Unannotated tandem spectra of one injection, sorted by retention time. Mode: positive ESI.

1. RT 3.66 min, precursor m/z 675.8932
147.0777 4
187.1042 3
201.1221 4
204.1168 3
207.1132 6
227.0980 4
229.1537 100
230.1569 19
235.1076 6
242.1455 4
286.1531 3
293.1098 4
309.1370 4
315.1416 3
325.1803 3
326.1728 3
343.1991 19
344.1985 5
402.1603 3
456.2835 3
562.3265 4
675.8958 8

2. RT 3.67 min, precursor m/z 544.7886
110.0734 13
129.1021 26
131.1157 13
155.0851 14
157.1304 15
197.1324 13
213.0836 16
217.1332 52
226.1541 15
235.1196 13
240.0960 19
242.1495 26
243.1315 17
243.1518 14
245.1236 47
257.1209 49
350.1688 100
367.1728 14
368.1447 15
380.1912 16
385.1785 21
498.2772 17

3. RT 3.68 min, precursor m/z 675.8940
86.0966 3
101.0737 5
102.0554 4
129.1024 7
130.1076 4
136.0774 8
147.0746 4
159.0931 3
187.1073 11
212.1171 4
214.1557 4
215.1372 4
223.0968 4
227.1003 5
229.1539 100
230.1585 10
309.1371 4
325.1808 6
341.2176 4
343.1934 18
344.1948 6
398.2486 3

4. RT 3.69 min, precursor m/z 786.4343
120.0759 10
183.1498 27
203.1000 20
211.1434 58
244.1291 13
257.1175 9
261.1199 17
308.1908 18
358.1734 24
374.2031 8
414.2384 8
443.2677 14
471.2578 58
472.2624 14
556.3440 28
557.3543 11
584.3405 100
585.3417 35
586.3425 10
673.3542 29
674.3619 15
786.4383 64

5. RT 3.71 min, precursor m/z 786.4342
136.0770 14
183.1479 32
198.1228 9
200.1044 9
201.1237 11
203.1039 19
211.1428 50
215.1378 10
261.1229 10
354.1759 14
374.2078 10
443.2654 17
471.2580 53
472.2581 15
556.3478 14
557.3591 11
576.2987 10
584.3409 100
585.3472 28
673.3418 20
674.3645 11
786.4413 61

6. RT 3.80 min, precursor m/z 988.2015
130.0662 12
147.0744 42
191.1134 8
204.0877 10
246.1413 36
261.1119 9
310.2158 14
311.2225 11
352.1047 8
385.1781 8
456.2819 100
457.2879 30
458.3014 10
483.2882 10
488.2005 9
505.2347 61
506.2590 15
551.3733 11
985.5404 9
985.5783 9
986.0149 9
986.4658 10

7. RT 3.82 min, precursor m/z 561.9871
86.0986 19
110.0732 47
120.0835 13
129.1009 19
131.1159 15
136.0756 14
156.0770 100
158.0813 10
185.1709 13
188.1053 10
201.1206 10
208.0976 10
211.1463 11
225.1218 24
237.1316 13
240.0972 11
242.1462 45
243.1674 24
255.1441 19
302.1478 20
359.1905 11
465.2827 29

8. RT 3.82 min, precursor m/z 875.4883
115.0882 4
167.0689 4
204.0838 4
215.1384 100
216.1373 16
217.1134 4
243.1691 4
262.1170 4
263.1344 5
286.1757 23
350.1670 4
432.2087 4
458.2169 5
459.2254 6
505.2456 4
506.2495 4
715.7768 4
732.4189 4
760.9351 4
872.4407 5
873.3764 4
873.4779 4

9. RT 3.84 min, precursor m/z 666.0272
129.1021 38
133.0617 10
159.0915 19
166.0614 17
186.1231 25
209.1393 18
220.1078 19
221.1119 6
232.1314 15
237.1337 100
238.1339 19
350.2150 37
351.2234 11
360.2259 7
372.2054 18
417.2415 29
518.7742 7
566.2914 9
603.3230 23
604.3320 8
622.0296 10
666.0291 21

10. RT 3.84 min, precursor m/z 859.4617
136.0734 9
156.0762 8
169.0959 9
185.0881 8
213.0848 10
227.1022 12
230.1148 10
244.1305 11
245.1287 12
261.1200 24
355.2328 12
356.2328 13
359.1710 18
360.1740 10
396.2320 10
408.1843 8
415.1918 9
472.2601 8
505.2364 100
506.2528 21
618.3187 10
857.5027 9

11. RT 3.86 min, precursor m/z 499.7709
86.0984 34
129.1026 74
130.1053 17
133.0620 18
159.0916 90
166.0619 22
170.0593 34
186.1250 60
187.0858 23
209.1400 20
220.1051 24
223.1540 19
232.1286 23
237.1330 100
238.1395 18
285.1883 25
350.2154 25
355.1794 17
372.2018 23
417.2418 53
418.2477 18
471.2628 24

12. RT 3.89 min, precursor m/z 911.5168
190.0493 10
211.1433 17
226.1152 15
229.1528 27
273.1194 20
298.1690 19
310.2133 13
311.2168 11
316.1826 10
341.1871 11
358.2097 15
386.2000 39
456.2874 19
482.2545 11
526.3185 100
527.3320 28
596.3511 15
597.2866 11
640.4056 13
683.3730 48
684.3641 18
911.5198 53

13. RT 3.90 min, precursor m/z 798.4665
183.1467 25
185.1300 21
211.1423 42
217.1384 12
273.1153 13
282.1800 19
386.2040 31
412.2162 21
413.2102 12
413.2740 100
414.2788 27
483.2595 19
484.2533 11
554.2930 15
556.3447 13
579.3185 18
584.3390 19
585.3524 18
596.3257 18
650.3495 18
667.3754 28
798.4736 87

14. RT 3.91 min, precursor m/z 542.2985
86.0984 36
110.0703 17
120.0806 57
129.1025 10
155.0822 12
157.1329 17
166.0858 100
227.1802 9
229.1044 12
271.1804 8
279.1692 42
280.1701 10
299.1723 13
320.1608 42
364.2331 9
376.1711 9
377.1577 10
394.1810 28
462.2453 9
490.2373 12
507.2613 20
508.2701 10

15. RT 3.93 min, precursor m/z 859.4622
155.0844 9
183.1523 9
186.0910 11
217.1234 9
226.1160 9
229.1535 18
242.1453 12
245.1273 26
257.1223 24
353.1817 32
354.1777 15
355.2281 15
370.2061 34
377.1809 100
378.1862 14
383.2291 9
465.2789 16
466.2678 19
483.2915 76
484.2918 21
490.2663 15
859.4628 30

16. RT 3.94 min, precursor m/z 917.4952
108.0502 16
116.0692 15
185.1219 20
187.1073 32
213.1075 13
229.1511 100
233.1308 19
243.1729 37
244.1163 23
293.1838 49
294.1883 26
314.1724 14
369.1751 25
386.2438 14
388.2598 16
463.2186 16
513.3215 14
614.2375 16
706.8621 16
735.3901 23
752.4297 19
905.4877 15

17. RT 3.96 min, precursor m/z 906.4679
199.1421 6
211.1430 5
244.1202 7
256.1356 4
262.1373 14
263.1475 5
284.1372 15
285.1381 5
350.2112 4
362.2073 5
385.1833 15
447.2144 6
459.2615 6
527.2622 5
545.2695 100
546.2717 35
547.2736 5
708.3358 17
709.3398 9
728.3720 4
746.3945 8
906.4711 32

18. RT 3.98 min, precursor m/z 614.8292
86.0966 5
157.0975 4
173.1269 5
199.0696 3
199.1813 4
201.1231 4
217.0819 34
228.1319 4
234.1072 5
242.1503 4
245.0759 100
245.1816 7
246.0795 16
301.1076 4
314.1333 6
344.1387 16
401.1706 5
458.3071 17
459.3162 4
478.2208 5
492.7868 4
571.3880 11

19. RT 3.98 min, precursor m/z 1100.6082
213.1300 7
235.0921 7
261.1219 7
354.1789 15
355.2075 7
359.1718 8
360.1840 10
372.1886 9
373.1919 6
377.1828 7
468.3360 8
505.2403 100
506.2373 29
507.2396 7
596.3764 27
597.3878 8
618.3216 11
1083.5980 7
1090.8617 7
1095.2721 7
1097.5052 7
1100.6091 68

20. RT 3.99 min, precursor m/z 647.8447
86.0997 21
102.0592 12
120.0807 16
183.1526 16
185.1659 47
186.1682 12
187.0699 45
187.1429 16
201.1210 25
213.1608 37
215.1380 12
229.1174 17
229.1499 12
245.1835 17
316.1126 100
387.1814 13
406.2304 14
415.1767 43
458.3058 32
472.2074 16
571.3942 17
642.4152 12

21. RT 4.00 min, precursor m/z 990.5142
159.0805 3
197.1276 3
204.0846 3
207.0680 5
229.1695 5
244.1331 6
279.1346 4
334.0917 4
343.2000 8
372.1880 21
456.2819 5
470.3115 3
614.3217 13
615.3242 4
681.4025 4
794.4794 5
795.4863 6
858.4537 4
963.2534 3
987.5696 7
988.5082 11
990.5071 100

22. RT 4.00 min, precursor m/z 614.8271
86.0992 9
102.0537 8
110.0713 11
129.1065 16
198.1189 8
201.1171 8
215.1327 7
217.0765 23
226.1248 9
229.1247 8
229.1548 9
245.0771 100
246.0788 20
315.1290 14
316.1482 8
344.1459 20
391.1977 17
392.1786 11
458.1928 9
458.3111 24
571.3899 10
587.2256 7

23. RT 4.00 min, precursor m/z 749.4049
120.0838 6
130.0473 4
183.1485 3
187.1075 100
188.1100 11
201.1208 4
213.1185 4
229.1070 4
229.1370 4
229.1556 5
257.1177 5
274.1378 4
300.1913 11
301.1713 5
370.2064 4
470.2876 4
573.2944 6
574.3116 5
594.2870 6
686.3908 4
739.4056 22
740.4107 7

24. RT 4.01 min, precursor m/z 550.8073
110.0706 14
130.0523 22
147.0757 10
157.0970 12
183.1474 11
185.1223 10
217.1345 10
229.1529 100
230.1571 16
242.1498 19
244.0928 9
261.1156 24
263.1380 18
298.1651 10
316.1853 20
355.2330 12
359.1664 10
370.2058 24
457.2442 11
483.3030 10
505.2416 21
548.3355 10

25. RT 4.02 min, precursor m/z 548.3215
110.0713 9
120.0795 5
136.0749 16
157.1322 5
183.1474 8
185.1299 15
203.1224 10
211.1434 13
229.1534 100
230.1545 14
273.1175 7
279.1343 12
280.1685 6
298.1735 16
307.1279 5
316.1877 16
317.1938 5
320.1586 9
412.2197 6
439.2211 6
457.2428 15
526.3242 13

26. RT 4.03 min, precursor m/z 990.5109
142.0320 6
197.1412 6
204.0806 7
208.0639 10
213.1143 7
257.1265 7
271.1891 6
325.1814 9
352.0959 7
354.1797 11
369.1839 7
372.1857 14
486.2292 6
501.2454 8
566.3261 6
614.3218 11
785.3936 7
877.1948 8
976.4578 6
987.4711 7
988.5140 6
990.5029 100

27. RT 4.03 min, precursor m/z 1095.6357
147.0890 8
204.0864 15
229.1525 9
242.1596 6
316.1937 11
377.1740 8
404.1651 7
436.2576 6
457.2496 11
505.2376 7
526.3209 100
527.3213 30
552.3077 9
570.3117 15
571.3173 12
712.3804 6
780.4499 6
854.4265 9
867.5028 19
868.5106 10
1039.8014 6
1095.6458 52

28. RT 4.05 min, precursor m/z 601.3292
120.0812 15
129.1048 20
159.0941 13
174.1342 11
183.1481 15
201.1197 11
204.0667 13
211.1428 15
217.1317 45
229.1517 11
240.1026 11
242.1457 10
245.1272 55
246.1300 11
253.1160 14
350.1693 100
351.1741 34
353.1923 10
368.1527 9
370.2182 9
463.2472 10
489.2876 9

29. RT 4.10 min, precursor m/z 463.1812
102.0751 5
110.0683 4
120.0837 5
130.0671 7
131.0828 4
136.0778 8
142.1218 5
145.0302 4
162.0598 6
181.1012 5
183.1531 5
199.0349 5
205.1465 5
217.1260 4
221.1110 5
245.1306 7
257.1543 4
261.0651 4
287.1330 15
401.1470 5
448.1540 7
463.1783 100

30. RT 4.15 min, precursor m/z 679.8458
86.0954 11
129.1023 14
136.0742 50
148.0404 9
159.0879 9
171.1511 14
183.1474 17
199.1452 100
200.1491 10
211.1438 9
226.1145 8
233.1276 12
245.1098 11
317.1825 8
362.2084 19
478.2318 11
480.2773 13
499.2461 9
505.2372 9
544.2737 9
580.7829 15
679.8492 10

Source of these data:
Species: Mus musculus
Instrument: maXis 4G
This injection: material: stomach; treatment: vehicle; extract: methanol-water (7:3)
Data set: Bile acids gavage experiment
Repository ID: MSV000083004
